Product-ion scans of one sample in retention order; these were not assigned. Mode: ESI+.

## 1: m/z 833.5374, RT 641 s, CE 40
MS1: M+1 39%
61.029 61
67.055 42
69.034 40
69.071 42
73.029 30
79.055 24
81.070 58
85.029 36
91.039 21
91.054 29
93.070 35
95.086 49
97.028 34
99.129 30
109.101 37
121.101 28
124.938 22
184.075 32
300.939 69
300.992 35
335.217 46
480.337 25
521.303 60
553.296 82
833.535 999

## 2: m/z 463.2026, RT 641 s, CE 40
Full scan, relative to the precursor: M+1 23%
90.977 247
158.965 20
191.032 15
300.953 18
327.227 999
328.231 70
333.296 46
395.215 128
463.204 22

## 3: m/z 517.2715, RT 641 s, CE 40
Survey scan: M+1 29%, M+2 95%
57.070 24
64.978 29
69.071 21
86.097 37
88.998 85
90.977 847
95.086 18
104.107 184
146.982 45
153.999 26
158.964 372
176.922 30
213.749 38
226.953 67
300.975 38
312.898 22
381.298 999
381.341 18
382.301 59
415.228 252
417.082 19
459.250 83
471.251 44
485.361 38

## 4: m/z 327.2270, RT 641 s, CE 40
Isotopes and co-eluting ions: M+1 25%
57.070 5
216.082 7
216.108 20
300.975 6
313.206 12
327.227 999

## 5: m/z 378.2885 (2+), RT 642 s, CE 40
56.966 52
57.071 126
67.055 21
69.071 15
71.086 80
81.071 29
83.086 18
85.102 47
90.016 14
95.086 39
103.023 15
112.028 172
112.992 18
131.002 145
149.012 119
167.023 17
223.049 88
245.159 110
245.661 23
300.957 24
323.226 102
324.230 16
341.236 232
341.303 15
342.240 42
348.275 39
350.291 114
351.292 18
359.247 42
364.253 18
368.301 107
369.304 18
378.289 999
396.296 64
410.314 16
415.272 34

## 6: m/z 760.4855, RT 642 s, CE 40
60.081 37
71.074 19
86.097 206
98.984 19
104.107 16
124.938 110
125.000 166
142.948 27
184.073 999
185.077 12
430.208 10
437.204 267
461.203 16
760.475 152

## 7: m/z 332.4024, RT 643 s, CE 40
214.913 999
214.939 227
300.978 222

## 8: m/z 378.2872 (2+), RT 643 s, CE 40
55.055 14
56.966 48
57.071 120
67.055 23
69.071 16
71.086 80
81.071 28
85.102 40
95.086 44
97.102 15
112.028 161
131.002 132
149.012 112
223.049 79
245.159 97
300.978 20
323.226 91
324.230 16
330.264 15
332.281 19
341.236 222
342.239 41
346.254 18
348.274 60
350.290 183
351.293 29
359.247 35
364.253 30
368.301 153
369.304 22
378.289 999
382.318 24
396.296 119
397.299 16
410.313 24
415.273 30

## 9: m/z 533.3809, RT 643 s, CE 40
56.966 66
57.071 134
67.055 28
69.071 25
71.086 80
81.071 29
83.086 28
84.016 21
85.102 42
90.977 146
95.086 43
112.028 172
131.002 138
149.012 144
198.989 70
221.116 22
223.049 93
245.159 63
266.977 29
300.950 39
323.227 93
329.242 56
341.236 230
342.240 50
353.786 25
359.248 51
378.289 999
378.791 428
379.293 84
391.214 50
409.224 21
431.207 28
459.200 144
465.250 271
466.253 34
533.381 916

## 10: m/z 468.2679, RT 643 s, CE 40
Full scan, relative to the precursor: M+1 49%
57.071 39
64.978 50
89.061 33
90.977 999
128.953 78
135.003 78
141.923 35
158.964 465
210.209 35
278.734 35
300.940 99
300.982 152
332.293 497
332.945 44
333.295 57
436.365 633

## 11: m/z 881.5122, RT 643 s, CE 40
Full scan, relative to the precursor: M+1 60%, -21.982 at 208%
97.942 15
97.948 15
124.938 66
142.948 25
268.979 56
286.991 999
287.994 18
300.950 45
305.002 45
437.202 28
463.221 56
710.617 15
745.333 10
881.508 374

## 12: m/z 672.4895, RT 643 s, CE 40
67.055 35
143.099 36
143.113 34
154.931 30
284.942 37
300.960 103
458.899 34
672.483 999

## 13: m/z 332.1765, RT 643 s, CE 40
300.966 999
332.173 167

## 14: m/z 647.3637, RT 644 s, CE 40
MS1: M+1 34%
71.926 25
71.931 23
91.005 6
221.181 18
300.957 5
342.995 5
647.363 999

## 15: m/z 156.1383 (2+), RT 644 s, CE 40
55.018 15
55.055 178
57.071 97
58.066 21
62.535 25
67.055 41
69.034 19
69.071 331
71.086 44
72.045 17
72.081 26
79.055 38
81.071 144
83.050 68
83.086 16
84.081 18
86.061 125
86.097 13
92.950 43
93.070 106
95.086 106
97.065 141
97.102 470
98.097 14
98.105 17
100.076 191
111.117 149
114.092 53
114.128 94
121.101 257
128.071 13
138.128 36
139.112 545
140.115 30
156.138 999
300.967 60

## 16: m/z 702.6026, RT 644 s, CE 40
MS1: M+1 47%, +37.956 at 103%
90.977 695
158.965 421
184.074 455
226.953 504
300.970 535
348.258 194
362.928 367
366.267 733
375.893 130
393.300 741
394.264 999
420.268 155
500.971 132
560.048 164
649.198 148
702.600 475

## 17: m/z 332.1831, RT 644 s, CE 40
62.531 342
300.964 999
324.304 127

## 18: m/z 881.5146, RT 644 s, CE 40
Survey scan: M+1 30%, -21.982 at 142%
97.942 13
97.948 13
124.938 50
142.949 28
217.009 56
265.010 10
268.980 66
286.991 999
287.995 13
300.960 19
305.003 41
437.204 28
463.221 58
881.510 394

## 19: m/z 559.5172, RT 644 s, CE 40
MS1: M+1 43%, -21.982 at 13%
300.957 18
559.517 999

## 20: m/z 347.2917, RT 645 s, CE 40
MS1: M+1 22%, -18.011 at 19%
56.966 6
80.948 16
90.977 6
164.807 7
170.022 10
196.811 6
230.941 6
278.895 6
300.969 18
331.108 6
347.292 999

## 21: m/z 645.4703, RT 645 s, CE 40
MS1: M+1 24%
57.071 25
67.055 30
71.086 25
81.070 28
85.102 18
95.086 33
116.849 16
177.055 25
178.155 15
300.953 39
333.203 32
389.229 29
466.178 17
645.466 999

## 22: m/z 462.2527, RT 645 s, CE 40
64.978 34
90.977 69
152.947 37
170.958 40
214.021 18
214.057 71
214.096 72
214.128 26
214.166 14
214.192 16
252.234 33
300.964 44
326.214 25
327.227 295
332.258 18
332.293 999
332.359 19
333.296 48
394.301 60
395.217 33

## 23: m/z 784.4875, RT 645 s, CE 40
60.082 40
71.074 20
86.097 218
98.985 22
104.107 15
124.938 448
125.000 179
142.948 157
176.992 33
184.074 999
185.077 48
186.078 20
198.975 44
346.272 24
448.220 34
461.204 82
479.215 43
784.479 258

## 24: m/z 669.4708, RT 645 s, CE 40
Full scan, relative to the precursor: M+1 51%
95.085 16
101.856 13
290.310 15
300.940 49
300.984 64
312.990 13
335.220 30
391.244 16
593.571 13
669.469 999

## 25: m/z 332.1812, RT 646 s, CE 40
72.096 159
76.927 198
130.849 162
300.950 999

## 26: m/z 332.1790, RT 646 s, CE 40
71.944 113
77.044 109
145.992 125
172.847 111
222.076 117
300.959 999

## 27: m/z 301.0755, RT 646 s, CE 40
171.005 20
189.017 50
245.078 63
301.078 999

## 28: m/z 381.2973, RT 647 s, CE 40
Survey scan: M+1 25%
62.532 13
300.946 32
300.988 16
381.298 999

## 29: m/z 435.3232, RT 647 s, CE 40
61.027 116
81.071 137
90.977 192
299.196 621
300.958 999
307.195 125

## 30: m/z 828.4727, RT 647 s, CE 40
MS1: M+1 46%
81.070 50
124.938 325
171.892 57
184.074 271
200.998 53
210.117 56
300.955 206
301.013 92
301.062 63
346.270 56
437.205 999
438.202 88
760.485 626
761.485 105
781.723 58

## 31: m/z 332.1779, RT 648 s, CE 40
152.146 105
248.125 124
300.965 999

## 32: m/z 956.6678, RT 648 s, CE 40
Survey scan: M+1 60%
67.055 190
217.921 713
217.944 422
233.285 139
236.251 153
287.831 143
300.944 245
300.987 220
301.008 176
302.917 134
419.471 145
647.365 999

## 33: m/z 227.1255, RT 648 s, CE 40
90.977 999
158.964 184
227.122 35

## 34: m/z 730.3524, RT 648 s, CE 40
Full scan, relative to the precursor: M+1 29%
113.021 68
184.075 225
300.941 120
300.981 112
397.319 74
730.350 999

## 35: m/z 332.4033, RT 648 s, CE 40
125.008 179
154.097 201
285.131 207
300.946 999
300.989 550

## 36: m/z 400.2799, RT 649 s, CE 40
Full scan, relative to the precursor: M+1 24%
57.071 16
64.978 18
67.055 12
69.071 18
81.070 11
90.977 999
95.086 19
109.101 14
128.954 27
135.003 12
178.184 12
208.054 11
241.256 11
300.933 14
300.975 75
332.292 515
332.338 18
333.293 77
339.220 11
345.068 21

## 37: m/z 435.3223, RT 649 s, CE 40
300.967 999

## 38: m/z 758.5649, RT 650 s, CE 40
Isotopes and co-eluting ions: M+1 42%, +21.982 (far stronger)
57.034 10
60.082 37
71.074 17
86.097 205
98.985 18
104.107 15
124.938 55
125.000 155
142.948 13
184.073 999
185.078 16
300.942 12
300.986 11
437.204 88
461.205 28
671.520 37

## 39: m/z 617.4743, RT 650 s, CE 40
55.055 412
69.071 349
81.070 734
95.086 656
300.974 999

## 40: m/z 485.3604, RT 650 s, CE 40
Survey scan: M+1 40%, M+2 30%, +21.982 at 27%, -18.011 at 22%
53.927 22
53.930 19
86.961 6
141.100 5
146.981 5
149.096 5
219.064 8
300.970 39
485.360 999

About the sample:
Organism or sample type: Triticum aestivum
Acquired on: Thermo Q Exactive HF-X Orbitrap
Run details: strain: Zhoumai 22; extract: 80% methanol; material: grain; method: positive polarity, C18; chromatography: Reversed phase; Thermo Hypersil GOLD C18 (100 x 2.1mm, 1.9um); cultivar: ZM22
Study: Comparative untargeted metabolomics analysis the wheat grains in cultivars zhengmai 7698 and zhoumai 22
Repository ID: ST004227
